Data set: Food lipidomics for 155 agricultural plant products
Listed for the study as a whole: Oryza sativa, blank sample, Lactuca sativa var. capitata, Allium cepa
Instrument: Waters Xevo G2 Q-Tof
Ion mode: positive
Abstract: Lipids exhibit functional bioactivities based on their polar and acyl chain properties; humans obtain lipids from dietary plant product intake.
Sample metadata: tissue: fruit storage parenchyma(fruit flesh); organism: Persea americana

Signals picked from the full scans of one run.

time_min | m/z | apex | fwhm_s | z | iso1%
11.47 | 156.1422 | 4.0e2 | 2 | - | -
11.47 | 902.8104 | 6.1e2 | 13 | - | -
11.47 | 536.1650 | 3.6e2 | 4 | - | -
11.47 | 164.9237 | 3.1e2 | 3 | - | -
11.47 | 904.7913 | 5.2e2 | 1 | - | -
11.47 | 384.3438 | 4.5e2 | 2 | - | -
11.47 | 875.7889 | 4.4e2 | 1 | - | -
11.47 | 1008.8904 | 3.8e2 | 2 | 1 | 77
11.48 | 441.3014 | 8.4e2 | 3 | - | -
11.48 | 900.8105 | 5.0e2 | 2 | - | -
11.48 | 149.9316 | 2.0e3 | 73 | - | -
11.48 | 449.3373 | 8.7e2 | 6 | - | -
11.48 | 877.7953 | 6.2e2 | 1 | - | -
11.48 | 964.9343 | 3.4e2 | 2 | - | -
11.49 | 399.3465 | 1.9e3 | 8 | - | -
11.49 | 810.7512 | 6.5e2 | 1 | - | -
11.49 | 128.1077 | 6.1e2 | 1 | - | -
11.49 | 384.3497 | 3.8e2 | 2 | - | -
11.49 | 836.7707 | 3.7e2 | 2 | - | -
11.49 | 392.2872 | 2.1e3 | 26 | - | -
11.49 | 427.3823 | 1.2e3 | 7 | - | -
11.49 | 167.0296 | 5.0e2 | 2 | - | -
11.49 | 485.4360 | 3.6e2 | 5 | - | -
11.50 | 279.1597 | 7.6e2 | 1 | - | -
11.50 | 450.3420 | 7.0e2 | 2 | - | -
11.50 | 517.2918 | 4.9e2 | 5 | - | -
11.50 | 251.1855 | 4.7e2 | 2 | - | -
11.50 | 371.3173 | 3.4e2 | 2 | - | -
11.50 | 849.7726 | 5.6e2 | 8 | - | -
11.50 | 444.4052 | 5.3e2 | 7 | - | -
11.50 | 822.7675 | 4.6e2 | 4 | - | -
11.50 | 794.7260 | 3.8e2 | 2 | - | -
11.50 | 478.3889 | 5.8e2 | 2 | - | -
11.50 | 413.2643 | 5.2e2 | 7 | - | -
11.50 | 151.0995 | 4.0e2 | 3 | - | -
11.51 | 121.1227 | 2.2e3 | 16 | - | -
11.51 | 874.7838 | 1.1e3 | 5 | - | -
11.51 | 877.8078 | 9.6e2 | 2 | - | -
11.51 | 111.0928 | 6.1e2 | 2 | - | -
11.51 | 1070.9552 | 4.4e2 | 1 | - | -
11.51 | 903.8112 | 4.0e2 | 3 | - | -
11.51 | 124.0737 | 3.5e2 | 2 | - | -
11.51 | 878.7919 | 3.2e2 | 4 | - | -
11.51 | 450.3599 | 9.7e2 | 6 | - | -
11.51 | 1195.1300 | 7.1e2 | 3 | - | -
11.51 | 107.9660 | 6.1e2 | 1 | - | -
11.51 | 199.1711 | 3.8e2 | 3 | - | -
11.51 | 170.1525 | 3.6e2 | 2 | - | -
11.51 | 824.7766 | 3.4e2 | 4 | - | -
11.52 | 1029.9604 | 2.4e3 | 2 | - | -
11.52 | 477.3678 | 7.1e2 | 7 | - | -
11.52 | 293.1661 | 5.0e2 | 2 | - | -
11.52 | 149.0218 | 9.6e2 | 2 | - | -
11.52 | 116.1042 | 5.2e2 | 4 | - | -
11.53 | 850.7823 | 8.4e2 | 2 | - | -
11.53 | 116.1109 | 8.0e2 | 3 | - | -
11.53 | 164.9222 | 4.5e2 | 2 | - | -
11.53 | 188.9627 | 8.0e2 | 2 | - | -
11.53 | 107.9683 | 5.0e2 | 7 | - | -
11.53 | 416.3725 | 4.6e2 | 1 | - | -
11.53 | 902.8041 | 3.4e2 | 1 | - | -
11.54 | 846.7561 | 9.1e2 | 2 | - | -
11.54 | 100.0749 | 3.5e2 | 1 | - | -
11.54 | 400.3599 | 3.4e2 | 4 | - | -
11.54 | 111.0960 | 3.3e2 | 4 | - | -
11.54 | 1033.9129 | 4.6e2 | 4 | - | -
11.54 | 1196.1026 | 4.0e2 | 3 | - | -
11.54 | 393.2960 | 6.1e2 | 1 | - | -
11.54 | 900.8084 | 3.8e2 | 3 | - | -
11.54 | 851.7894 | 3.5e2 | 1 | - | -
11.55 | 188.9587 | 1.5e3 | 9 | - | -
11.55 | 279.1594 | 7.4e2 | 5 | - | -
11.55 | 102.0901 | 6.9e2 | 4 | - | -
11.55 | 477.3729 | 5.2e2 | 4 | - | -
11.55 | 433.3343 | 4.7e2 | 4 | - | -
11.55 | 428.3771 | 4.0e2 | 2 | - | -
11.55 | 902.8225 | 3.8e2 | 3 | - | -
11.55 | 1070.9777 | 6.9e2 | 2 | - | -
11.55 | 400.3477 | 5.0e2 | 7 | - | -
11.55 | 142.9393 | 4.7e2 | 7 | - | -
11.55 | 251.1853 | 3.9e2 | 2 | - | -
11.56 | 1028.9593 | 4.0e3 | 7 | 1 | 70
11.56 | 171.1391 | 1.1e3 | 1 | - | -
11.56 | 111.0920 | 6.9e2 | 2 | - | -
11.56 | 198.1546 | 6.1e2 | 3 | - | -
11.56 | 822.7567 | 4.0e2 | 5 | - | -
11.56 | 267.1478 | 3.1e2 | 2 | - | -
11.56 | 1034.8998 | 3.9e2 | 3 | - | -
11.56 | 441.2883 | 3.4e2 | 2 | - | -
11.57 | 1193.1096 | 2.8e3 | 5 | - | -
11.57 | 1030.9373 | 5.0e2 | 2 | - | -
11.57 | 1044.9827 | 4.4e2 | 3 | - | -
11.57 | 164.9201 | 4.6e2 | 1 | - | -
11.57 | 399.3503 | 1.6e3 | 3 | - | -
11.57 | 450.3544 | 1.1e3 | 2 | - | -
11.57 | 874.7800 | 9.5e2 | 2 | 1 | 55
11.57 | 478.3612 | 4.1e2 | 2 | - | -
11.57 | 195.1277 | 4.1e2 | 2 | - | -
11.58 | 171.1506 | 9.5e2 | 4 | - | -
11.58 | 478.3841 | 6.7e2 | 6 | - | -
